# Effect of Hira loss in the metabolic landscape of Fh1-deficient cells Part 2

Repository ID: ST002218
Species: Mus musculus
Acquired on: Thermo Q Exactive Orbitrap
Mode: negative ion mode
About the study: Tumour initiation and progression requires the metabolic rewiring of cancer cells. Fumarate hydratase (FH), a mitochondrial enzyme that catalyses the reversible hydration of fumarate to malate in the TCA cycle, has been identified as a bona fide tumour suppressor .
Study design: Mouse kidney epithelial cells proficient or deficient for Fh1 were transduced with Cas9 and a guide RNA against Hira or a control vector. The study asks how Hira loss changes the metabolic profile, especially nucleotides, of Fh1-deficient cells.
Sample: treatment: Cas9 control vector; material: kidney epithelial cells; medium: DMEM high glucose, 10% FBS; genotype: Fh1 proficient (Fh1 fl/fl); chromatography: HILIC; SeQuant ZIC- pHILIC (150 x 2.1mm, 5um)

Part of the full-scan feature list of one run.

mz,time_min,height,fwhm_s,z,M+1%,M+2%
180.060,7.36,1.9e5,14,-,-,-
212.023,7.36,1.7e5,30,-,-,-
215.010,7.36,9.4e4,7,-,-,-
214.948,7.36,8.7e4,9,-,-,-
245.043,7.38,7.8e5,25,-,-,-
215.024,7.38,6.2e5,25,-,-,-
308.116,7.38,7.7e4,12,-,-,-
217.036,7.40,7.8e5,22,-,-,-
219.034,7.40,4.0e5,21,-,-,-
247.040,7.40,2.9e5,24,-,-,-
308.058,7.40,2.1e5,109,-,-,-
71.014,7.40,1.7e5,11,-,-,-
476.142,7.40,9.9e4,36,-,-,-
284.034,7.40,7.5e4,9,-,-,-
161.046,7.42,4.8e5,32,-,-,-
143.035,7.42,3.2e5,30,-,-,-
451.110,7.42,3.2e5,29,-,-,-
205.083,7.42,1.6e5,45,-,-,-
154.928,7.42,1.5e5,24,-,-,-
214.945,7.42,1.2e5,15,-,-,-
94.925,7.44,8.2e5,7,-,-,-
113.025,7.44,4.0e5,21,-,-,-
360.131,7.44,1.8e5,15,-,-,-
507.072,7.44,1.8e5,26,-,-,-
293.010,7.44,1.2e5,16,-,-,-
440.165,7.47,8.8e5,43,-,-,-
217.019,7.47,2.4e5,24,-,-,-
217.021,7.47,2.0e5,22,-,-,-
156.043,7.47,1.4e5,24,-,-,-
242.052,7.47,1.1e5,28,-,-,-
96.960,7.47,1.1e5,11,-,-,-
96.966,7.47,8.9e4,19,-,-,-
383.123,7.49,8.4e5,21,1,27,-
246.110,7.49,3.5e5,30,-,-,-
139.007,7.49,2.2e5,10,-,-,-
295.984,7.49,1.8e5,30,-,-,-
279.099,7.49,1.3e5,34,-,-,-
244.119,7.49,1.2e5,35,-,-,-
331.150,7.49,9.9e4,30,-,-,-
217.016,7.49,9.9e4,16,-,-,-
219.186,7.49,9.4e4,11,-,-,-
136.991,7.49,7.6e4,11,-,-,-
283.030,7.51,8.0e5,27,-,-,-
215.044,7.51,6.5e5,24,-,-,-
391.155,7.51,5.4e5,20,1,27,5
361.008,7.51,2.6e5,25,-,-,-
310.130,7.51,1.7e5,33,-,-,-
399.130,7.51,1.6e5,15,-,-,-
201.088,7.51,1.2e5,28,-,-,-
399.097,7.51,1.1e5,16,-,-,-
205.053,7.51,1.1e5,20,-,-,-
318.010,7.51,1.1e5,22,-,-,-
215.006,7.51,9.9e4,17,-,-,-
214.948,7.51,9.7e4,10,-,-,-
217.012,7.51,8.5e4,20,-,-,-
354.032,7.51,7.6e4,16,-,-,-
319.007,7.53,3.8e5,25,1,20,37
215.064,7.53,2.7e5,21,-,-,-
377.149,7.53,2.7e5,18,1,26,27
282.034,7.53,2.3e5,20,-,-,-
145.062,7.53,2.3e5,26,-,-,-
215.002,7.53,2.1e5,22,-,-,-
214.997,7.53,2.0e5,10,-,-,-
427.131,7.53,1.5e5,17,-,-,-
211.040,7.53,1.4e5,28,-,-,-
215.072,7.53,1.4e5,16,-,-,-
509.069,7.53,1.2e5,26,-,-,-
368.116,7.53,1.1e5,10,-,-,-
422.159,7.53,1.1e5,13,-,-,-
443.079,7.53,9.3e4,9,-,-,-
223.109,7.53,9.0e4,19,-,-,-
217.062,7.53,8.9e4,22,-,-,-
180.091,7.53,7.3e4,6,-,-,-
449.114,7.55,7.6e5,29,1,20,-
361.141,7.55,3.1e5,16,-,-,-
168.078,7.55,2.9e5,22,-,-,-
441.081,7.55,2.4e5,20,-,-,-
419.177,7.55,1.9e5,29,-,-,-
232.094,7.55,1.7e5,24,-,-,-
98.974,7.55,1.3e5,24,-,-,-
162.041,7.55,1.0e5,23,-,-,-
240.022,7.57,4.0e5,23,-,-,-
253.999,7.57,1.1e5,21,-,-,-
243.087,7.57,1.1e5,12,-,-,-
182.070,7.57,1.0e5,19,-,-,-
242.115,7.57,9.8e4,25,-,-,-
197.068,7.57,8.6e4,23,-,-,-
303.145,7.57,7.2e4,30,-,-,-
297.981,7.59,1.5e5,29,-,-,-
242.104,7.59,1.5e5,33,-,-,-
119.050,7.59,9.3e4,25,-,-,-
288.909,7.59,7.3e4,20,-,-,-
129.092,7.61,8.7e5,6,-,-,-
168.836,7.61,1.1e5,11,-,-,-
181.063,7.61,1.0e5,24,-,-,-
108.902,7.61,9.7e4,34,-,-,-
362.145,7.61,7.9e4,10,-,-,-
567.028,7.61,7.7e4,8,-,-,-
188.093,7.63,7.3e5,33,1,9,-
306.077,7.63,7.0e5,35,1,15,3
